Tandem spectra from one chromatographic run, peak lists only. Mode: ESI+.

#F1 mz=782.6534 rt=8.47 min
mzs = [184.0703,493.4116,495.4402,509.3830,509.4078,523.4714,537.4532,551.4965,565.4800,577.5073,592.5107,599.5135,605.5363,723.4955,747.6195,765.6346,765.6722,782.6461];
intensities = [11,6,31,18,16,17,11,6,12,9,7,9,12,7,26,5,11,100];

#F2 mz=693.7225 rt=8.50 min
mzs = [88.1135,395.3437,398.3338,406.3116,420.3197,578.5115,579.5303,606.6058,620.5511,628.5971,630.6105,648.6329,658.5742,693.7202];
intensities = [33,4,2,2,2,3,4,20,2,2,2,2,5,100];

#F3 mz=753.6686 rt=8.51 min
mzs = [88.1123,89.1170,90.1234,102.1292,103.1256,362.2819,548.4808,576.5069,606.5497,671.5298,671.5589,671.6077,685.5428,753.6631];
intensities = [26,9,1,2,1,4,1,1,1,1,4,3,3,100];

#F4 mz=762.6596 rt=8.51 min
mzs = [83.0875,100.1128,184.0730,408.3127,575.5090,576.4991];
intensities = [5,80,100,4,4,5];

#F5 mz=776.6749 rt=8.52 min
mzs = [88.1133,184.0755,407.3115,519.4358,545.4548,573.4899,575.5004,601.5202,716.4876,776.6713];
intensities = [32,1,1,1,2,4,3,1,1,100];

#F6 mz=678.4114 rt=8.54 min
mzs = [616.1763,617.1769,618.1794,633.6373,678.4161];
intensities = [7,10,100,7,3];

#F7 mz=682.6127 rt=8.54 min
mzs = [264.2383,383.3151,384.3196,385.3231,407.3159,408.3178,409.3222,410.3304,411.3341,493.4286,575.4998,576.5049,577.5068,665.4648];
intensities = [4,22,44,29,23,50,54,4,3,4,6,23,100,3];

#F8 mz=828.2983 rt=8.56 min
mzs = [88.1133,184.0704,527.3513,687.6438,768.5594,828.2975];
intensities = [57,2,2,9,7,100];

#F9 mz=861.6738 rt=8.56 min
mzs = [197.0817,546.4606,547.4639,548.4898,564.4648,572.4824,573.4879,574.4984,598.4870,600.5046,760.5936,825.6998,826.6874,826.7183,843.6949,844.6450,844.7161,861.6620];
intensities = [5,6,3,8,4,5,4,3,4,4,5,6,21,13,2,5,3,100];

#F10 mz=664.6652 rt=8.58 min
mzs = [59.0629,88.1150,133.0831,384.3213,439.2060,496.2579,496.2768,552.3185,563.4014,608.3623,608.3919,629.5235,629.5493,646.6266,646.6524,647.4384,647.6046,664.6700];
intensities = [12,3,4,4,4,8,9,8,5,3,9,8,9,16,11,8,3,100];

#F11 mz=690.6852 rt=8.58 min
mzs = [59.0647,119.0848,184.0712,307.2625,391.3647,410.3418,467.4263,546.5095,575.4889,575.5002,602.5245,672.5805,673.5084,690.6929];
intensities = [17,10,7,5,11,11,12,16,6,10,100,38,7,55];

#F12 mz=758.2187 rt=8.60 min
mzs = [147.0653,184.0731,207.0336,221.0860,266.9962,281.0514,341.0149,355.0692,415.0218,415.0413,429.0834,461.3524,463.3857,475.0123,503.1096,673.5469,739.6530,758.2175];
intensities = [1,2,2,3,2,17,8,6,1,3,7,2,1,1,10,2,2,100];

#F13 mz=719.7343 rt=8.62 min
mzs = [88.1134,184.0757,397.3313,398.3314,422.3733,474.3698,495.4495,496.4374,574.4868,600.6118,604.5372,620.6297,632.6398,661.5281,684.5967,701.6666,702.6072,719.7369];
intensities = [34,5,6,4,2,5,3,7,3,2,5,3,16,2,5,5,6,100];

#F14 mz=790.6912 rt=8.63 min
mzs = [100.1140,102.1286,184.0722,263.2402,534.4202,590.4788,601.5120,605.5488,730.5745,773.6430];
intensities = [7,37,15,4,4,3,6,100,3,5];

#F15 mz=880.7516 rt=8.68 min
mzs = [88.1139,239.2396,277.2146,465.3543,549.4938,551.5008,561.4397,563.4625,577.5024,579.5147,589.4817,607.4880,617.5045,721.5960,845.7210,863.6600,863.7200,880.7507];
intensities = [1,1,3,1,1,17,2,2,1,2,39,2,2,12,19,3,2,100];

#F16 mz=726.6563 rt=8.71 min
mzs = [88.1138,453.3531,467.4136,495.4393,523.4714,549.4887,726.6577];
intensities = [39,1,2,7,17,4,100];

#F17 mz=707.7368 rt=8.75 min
mzs = [88.1130,407.3130,408.3167,409.3315,410.3387,412.3525,433.3259,434.3393,436.3537,440.3747,496.4537,523.4719,524.4749,602.5220,620.6318,690.5740,705.3755,707.7358];
intensities = [34,6,8,7,6,4,4,3,3,3,3,5,15,14,15,6,3,100];

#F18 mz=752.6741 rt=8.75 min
mzs = [88.1136,493.4243,521.4554,549.4874,575.5004,752.6711];
intensities = [48,5,16,10,3,100];

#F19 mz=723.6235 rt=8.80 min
mzs = [59.0633,229.1194,425.3587,425.3718,467.3188,495.3482,495.4286,517.4227,551.3328,607.3872,608.5707,663.4476,663.4764,706.4874,706.5065,721.3294,723.6229];
intensities = [15,1,1,1,1,1,1,1,1,1,1,1,1,1,2,1,100];

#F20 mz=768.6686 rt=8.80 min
mzs = [102.1279,103.1300,104.0724,184.0711,467.3714,467.4041,473.3607,495.4068,527.4015,545.4595,547.4608,551.4930,577.5270,579.5193,579.5414,627.5315,751.6470,766.2278];
intensities = [100,26,4,10,39,3,4,34,8,17,4,4,3,10,18,6,3,3];

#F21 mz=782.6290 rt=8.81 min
mzs = [184.0718,437.3611,483.3461,485.3487,487.3785,495.4429,509.3678,509.4211,537.4500,559.4702,565.4743,597.4831,599.5037,649.5104,747.6222,765.5828,765.6069,782.6270];
intensities = [5,15,6,3,4,6,4,8,15,9,7,4,25,3,3,3,10,100];

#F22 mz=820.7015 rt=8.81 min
mzs = [161.1323,519.4092,521.4182,523.3781,523.4337,525.3929,547.4395,547.4648,575.4698,597.4849,603.5355,803.6090,803.6613];
intensities = [9,4,9,28,4,37,3,4,4,100,3,11,6];

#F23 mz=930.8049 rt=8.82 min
mzs = [88.1141,293.2130,599.5108,601.5166,602.5058,603.5131,603.5357,613.4891,615.4996,629.4691,630.4771,631.4890,632.4995,633.5085,877.7113,879.7543,895.7358,913.7444];
intensities = [11,15,10,38,10,11,39,29,27,10,14,100,14,22,16,16,71,51];

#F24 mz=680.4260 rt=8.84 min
mzs = [383.1521,383.3049,383.3299,407.3117,495.2547,495.2825,551.3175,551.3325,551.3510,575.4812,607.3746,607.3970,663.4484];
intensities = [5,7,6,7,21,11,4,11,6,14,12,18,100];

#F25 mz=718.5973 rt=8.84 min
mzs = [161.1303,184.0720,445.3271,473.3533,473.3765,495.4396,501.3849,501.4041,529.4241,603.5236,718.5932];
intensities = [5,5,13,9,7,64,5,5,8,3,100];

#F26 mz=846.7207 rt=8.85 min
mzs = [535.4615,547.4272,547.4503,549.4551,561.4765,573.4642,575.4631,577.5202,587.4675,589.4835,661.6049,687.5570,688.5605,759.5720,828.6985,829.6849,829.7203,846.7094];
intensities = [5,14,6,8,8,19,5,6,12,9,24,5,19,13,6,19,6,100];

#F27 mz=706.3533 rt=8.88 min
mzs = [407.3177,433.3361,461.3737,523.4708];
intensities = [15,12,9,100];

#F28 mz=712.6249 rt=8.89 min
mzs = [409.3312,410.3306,411.3380,412.3431,413.3478,414.3559,415.3573,436.3496,437.3524,438.3566,439.3645,577.5043,578.5105,579.5157,605.5493,606.5460,607.5491,712.6251];
intensities = [3,6,15,13,11,6,3,3,7,6,4,3,9,11,3,7,10,100];

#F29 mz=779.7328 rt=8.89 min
mzs = [88.1135,89.1165,521.4591,522.4609,547.4728,548.4738,550.4913,575.5009,576.5051,578.5211,744.6210,762.6342];
intensities = [92,11,3,6,6,15,8,28,100,5,4,4];

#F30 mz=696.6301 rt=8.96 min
mzs = [397.3308,409.3305,411.3450,423.3470,425.3611,437.3615,451.3763,453.3938,479.4079,493.4227,507.4410,509.4551,521.4545,535.4680,563.5013,577.5189,581.5418,591.5327];
intensities = [86,97,11,34,10,31,19,7,17,13,20,10,19,12,27,10,10,100];

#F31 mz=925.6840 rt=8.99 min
mzs = [467.3811,580.5330,590.4854,602.5124,618.5094,750.6081,756.5555,767.5800,783.5988,783.6133,783.6243,867.6992,874.7504,907.7137,908.6835,908.7634,909.6989,925.6789];
intensities = [1,2,3,3,7,5,2,2,2,2,2,3,2,1,3,2,6,100];

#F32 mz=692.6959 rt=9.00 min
mzs = [59.0622,264.1777,395.3554,407.3144,408.3220,408.3433,409.3063,409.3288,412.3418,577.5221,577.5335,587.5364,619.5345,634.6404,675.5090,675.5991,692.7022];
intensities = [9,6,23,9,18,3,8,7,1,5,3,11,8,15,8,5,100];

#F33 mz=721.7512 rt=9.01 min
mzs = [88.1137,266.2804,337.2709,423.3896,424.3585,424.3902,436.3603,448.3473,538.4796,580.5369,604.6415,616.5235,616.6328,622.6514,634.6468,686.6193,704.6221,721.7523];
intensities = [34,1,2,1,2,3,1,2,4,5,1,2,3,4,14,9,3,100];

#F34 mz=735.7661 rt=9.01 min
mzs = [435.3460,436.3505,437.3622,438.3665,439.3761,440.3823,461.3611,462.3661,489.3946,490.3962,518.4301,547.4695,548.4763,574.4884,576.5049,602.5217,630.5545,718.6025];
intensities = [41,58,65,91,32,49,34,60,23,55,23,27,100,50,53,100,26,47];

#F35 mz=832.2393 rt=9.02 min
mzs = [88.1136,147.0655,221.0820,266.9985,281.0512,341.0193,355.0696,415.0374,429.0892,503.1063,574.4954,599.4892,600.5034,601.5062,615.4999,815.6763,829.5948,832.2393];
intensities = [6,2,4,2,9,3,24,4,5,5,3,3,10,2,2,2,2,100];

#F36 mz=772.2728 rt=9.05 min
mzs = [147.0665,207.0312,221.0846,281.0492,295.1021,369.1240,473.3651,474.4618,549.4878,550.4779,571.4604,689.5648,690.5661,737.6478,754.7015,755.2477,755.6039,772.2657];
intensities = [8,9,23,12,24,30,6,9,24,11,8,8,10,13,29,10,13,100];

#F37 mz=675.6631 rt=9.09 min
mzs = [360.3512,640.6262,675.6624];
intensities = [19,100,10];

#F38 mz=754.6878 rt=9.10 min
mzs = [88.1136,481.3860,495.4382,523.4711,551.5042,577.5181,754.6838];
intensities = [39,3,5,45,12,18,100];

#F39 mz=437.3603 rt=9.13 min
mzs = [81.0734,437.3611];
intensities = [2,100];

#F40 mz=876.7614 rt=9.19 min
mzs = [88.1141,561.4894,563.4989,575.4996,576.4781,576.5059,577.5043,578.4911,579.4913,589.5180,601.5150,602.5139,603.5157,604.5383,617.5096,841.7298,859.7264,876.7571];
intensities = [5,5,5,8,3,4,25,3,7,5,5,4,17,3,7,7,6,100];

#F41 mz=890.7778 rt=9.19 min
mzs = [573.4859,575.5012,576.5008,577.5143,590.4814,591.4913,592.4982,593.5042,599.5022,601.5170,602.5176,603.5296,617.5098,619.5144,837.7266,855.7404,873.7484,890.7734];
intensities = [27,35,4,15,6,12,6,8,29,25,4,10,9,5,7,100,13,68];

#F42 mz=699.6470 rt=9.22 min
mzs = [411.3482,412.3489,425.3581,426.3646,439.3778,440.3835,453.3914,454.3960,467.4102,468.4133,481.4236,482.4290,496.4445,509.4573,510.4621,524.4752,537.4849,538.4879];
intensities = [16,19,43,79,52,89,58,100,19,29,42,88,26,31,80,23,21,85];

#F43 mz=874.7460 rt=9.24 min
mzs = [277.2157,561.4947,563.5010,575.4666,576.5029,577.4877,589.4748,589.5175,601.5100,603.4956,615.4985,617.5152,629.5031,689.6357,856.7340,857.7302,857.7732,874.7477];
intensities = [2,5,7,18,3,12,3,3,17,2,10,3,2,4,4,31,3,100];

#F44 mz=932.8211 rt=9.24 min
mzs = [88.1138,277.2166,293.2112,599.5031,601.5119,603.5308,605.5469,613.4764,615.4952,617.5171,631.4905,633.5064,757.6314,879.7438,881.7558,897.7502,914.7803,915.7671];
intensities = [32,12,21,29,10,86,53,18,100,10,94,91,11,29,71,93,20,29];

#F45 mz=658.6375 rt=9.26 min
mzs = [360.3499,640.6279,658.6386];
intensities = [15,100,13];

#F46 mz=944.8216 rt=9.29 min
mzs = [74.0978,88.1132,100.1134,577.5178,599.4960,601.5142,602.5180,603.5319,627.5254,628.5441,629.5449,671.5012,688.5018,884.6534,909.7764,926.7829,927.7822,944.8156];
intensities = [1,1,2,1,2,2,1,1,3,1,2,1,1,1,17,3,3,100];

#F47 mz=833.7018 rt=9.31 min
mzs = [88.1133,89.1168,521.4546,522.4590,547.4728,548.4778,573.4897,574.4887,575.5012,576.5048,577.4984,578.5076,601.5166,602.5189,603.5288,604.5349,816.6765];
intensities = [86,11,15,28,10,14,11,18,38,100,3,4,24,70,9,22,18];

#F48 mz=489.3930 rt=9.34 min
mzs = [81.0741,233.1889,359.2034,472.3281,489.3970];
intensities = [1,3,3,13,100];

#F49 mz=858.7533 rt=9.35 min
mzs = [88.1135,547.4710,549.4872,561.4498,573.4875,575.5024,599.5018,601.5175,602.5214,627.5369,840.7455,841.6926,855.9915,858.7470];
intensities = [28,8,2,1,4,3,23,20,3,2,1,4,1,100];

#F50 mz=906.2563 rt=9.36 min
mzs = [281.0487,341.0171,355.0689,429.0836,576.4977,577.5190,589.5236,590.5153,591.5401,605.5023,606.5067,615.4835,632.5023,870.7244,870.7544,870.7715,871.7729,906.2568];
intensities = [4,11,14,17,4,6,7,4,7,4,8,4,4,4,8,11,4,100];

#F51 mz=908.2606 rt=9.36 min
mzs = [341.0156,355.0708,429.0848,430.0815,431.0894,577.5098,590.5183,597.4811,599.4973,601.5162,604.5265,606.4629,617.5103,872.7521,890.7296,890.7731,891.2288,908.2562];
intensities = [3,6,6,3,5,7,5,5,10,5,3,3,5,7,5,4,4,100];

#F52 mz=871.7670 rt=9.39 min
mzs = [179.1437,277.2153,575.5056,577.5175,589.4800,615.4960];
intensities = [5,23,4,65,64,100];

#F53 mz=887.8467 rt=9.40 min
mzs = [88.1136,572.4754,573.4855,574.4925,575.4993,576.5030,578.5155,588.4691,589.4763,590.4827,600.5032,613.4817,614.4778,615.4955,616.4976,852.7112,870.7154,887.8438];
intensities = [18,9,10,15,26,50,9,13,14,33,13,23,33,12,28,45,100,81];

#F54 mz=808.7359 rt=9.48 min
mzs = [88.1135,523.4704,549.4849,577.5174,808.7290];
intensities = [42,3,19,100,90];

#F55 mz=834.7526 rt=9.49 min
mzs = [88.1137,547.4700,549.4882,561.4495,575.5013,577.5156,603.5328,817.6865,834.7429];
intensities = [46,5,3,3,91,8,38,4,100];

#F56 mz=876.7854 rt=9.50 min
mzs = [102.1290,561.4890,563.5025,565.5165,575.4800,575.5097,577.4957,579.4940,589.4769,591.5251,599.4916,603.4968,603.5284,604.5283,617.5073,653.5457,841.7324,859.7416];
intensities = [19,38,49,28,32,17,100,21,50,15,8,55,31,10,34,12,11,94];

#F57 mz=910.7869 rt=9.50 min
mzs = [88.1132,597.4828,599.5009,601.5148,613.4824,893.7192];
intensities = [9,3,100,16,5,21];

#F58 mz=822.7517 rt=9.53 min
mzs = [88.1139,102.1288,541.4176,549.3870,549.4915,563.5039,575.5147,577.5208,591.5388,600.5107,822.7499];
intensities = [9,47,3,3,5,13,2,3,7,2,100];

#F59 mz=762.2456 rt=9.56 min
mzs = [184.0740,437.3527,463.3805,465.3697,465.4108,467.4104,489.3843,491.4019,520.5055,523.4676,524.5024,534.5211,534.5439,537.4872,538.5168,575.5084,577.5192,579.5319];
intensities = [74,7,11,11,15,8,49,12,34,16,16,28,12,12,8,70,49,100];

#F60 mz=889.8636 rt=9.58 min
mzs = [88.1138,116.1438,574.4916,575.5016,576.5024,577.5165,578.5201,589.4799,590.4854,591.4947,592.4998,615.4970,616.4974,617.5170,784.7504,854.7272,872.7341,889.8597];
intensities = [19,11,12,18,29,26,37,16,27,14,16,28,61,12,13,37,95,100];

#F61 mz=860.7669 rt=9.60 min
mzs = [88.1139,547.4708,549.4860,561.4511,573.4856,575.5018,577.5165,587.4665,601.5169,603.5328,843.7006,860.7612];
intensities = [52,3,17,2,4,29,3,2,31,14,7,100];

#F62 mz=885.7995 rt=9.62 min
mzs = [88.1148,102.1295,573.4897,575.5001,576.5073,577.5325,588.4642,601.5227,602.5243,603.5278,604.5434,614.4796,615.5024,629.5591,850.6720,850.7032,867.7831,868.7037];
intensities = [6,11,7,10,25,8,10,28,21,67,7,8,6,9,6,11,8,100];

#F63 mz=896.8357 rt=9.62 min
mzs = [88.1131,576.5044,577.5156,578.5207,579.5242,597.4861,598.4870,599.4917,600.4987,601.5035,603.5330,604.5364,605.5389,606.5526,607.5538,861.7811,879.7169,879.7867];
intensities = [24,11,36,100,98,18,28,45,31,21,15,44,58,11,13,43,60,31];

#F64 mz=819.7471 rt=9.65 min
mzs = [519.4351,520.4416,521.4467,522.4516,523.4613,524.4641,546.4533,547.4629,548.4678,573.4784,574.4855,575.4928,576.4976,600.5050,601.5078,602.5124,604.5248,802.6898];
intensities = [38,77,100,85,27,17,18,26,30,15,21,16,18,25,63,76,14,76];

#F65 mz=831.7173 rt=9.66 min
mzs = [531.4276,532.4346,533.4536,534.4575,535.4690,536.4775,545.4543,546.4572,559.4685,560.4719,572.4683,574.4924,588.5118,599.4990,600.5021,602.5216,814.6993,831.7192];
intensities = [2,2,8,14,2,2,3,3,2,3,3,2,2,3,7,2,7,100];

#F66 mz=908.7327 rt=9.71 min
mzs = [577.5183,579.5409,589.5225,591.5380,592.5378,593.5481,601.5269,603.5340,609.5331,611.4683,617.5461,620.5347,621.5444,635.5201,848.6308,873.7942,891.7075,891.8019];
intensities = [20,7,10,61,8,8,9,33,10,9,10,12,8,11,10,17,100,12];

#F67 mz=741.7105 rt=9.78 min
mzs = [439.3764,440.3792,467.4078,468.4122,495.4386,496.4428,523.4702,524.4739,551.5004,552.5048,579.5305,580.5359];
intensities = [11,17,44,100,26,56,26,64,16,49,3,12];

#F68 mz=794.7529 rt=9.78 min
mzs = [493.4240,494.4277,495.4329,496.4438,497.4466,519.4388,520.4427,521.4487,522.4588,523.4612,547.4698,548.4744,549.4779,550.4900,551.4928,576.5052,577.5086,605.5394];
intensities = [29,78,89,53,47,19,57,83,74,76,21,73,100,28,35,59,90,30];

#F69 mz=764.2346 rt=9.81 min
mzs = [102.1295,184.0730,465.3950,467.4160,491.4108,547.4746,575.4811,579.5217,579.5446,617.1671];
intensities = [5,36,48,72,50,31,64,48,43,100];

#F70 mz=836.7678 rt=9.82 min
mzs = [88.1126,495.4343,521.4533,523.4736,524.4694,545.4465,549.4868,551.4967,563.4649,575.4947,577.5143,579.5338,605.5444,633.5747,819.6913,819.7155,836.7605];
intensities = [26,1,1,4,1,1,4,10,2,1,17,4,13,1,1,1,100];

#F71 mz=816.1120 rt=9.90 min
mzs = [184.0712,252.2745,516.5046,519.4379];
intensities = [46,6,100,88];

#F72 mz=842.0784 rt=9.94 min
mzs = [88.1107,88.1165,544.4623,768.7250];
intensities = [56,15,19,100];

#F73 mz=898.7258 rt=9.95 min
mzs = [597.4851,598.4881,599.4984,600.5047,601.5082,602.5206,603.5238,863.7385,880.7416,881.7456];
intensities = [6,19,47,93,100,19,20,7,5,76];

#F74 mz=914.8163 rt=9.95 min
mzs = [88.1135,601.5129,603.5312,615.4914,897.7420,914.8074];
intensities = [25,4,42,3,10,100];

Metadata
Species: Homo sapiens
Run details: material: subcutaneous adipose tissue; treatment: before acute exercise; method: QTOF positive mode
Dataset: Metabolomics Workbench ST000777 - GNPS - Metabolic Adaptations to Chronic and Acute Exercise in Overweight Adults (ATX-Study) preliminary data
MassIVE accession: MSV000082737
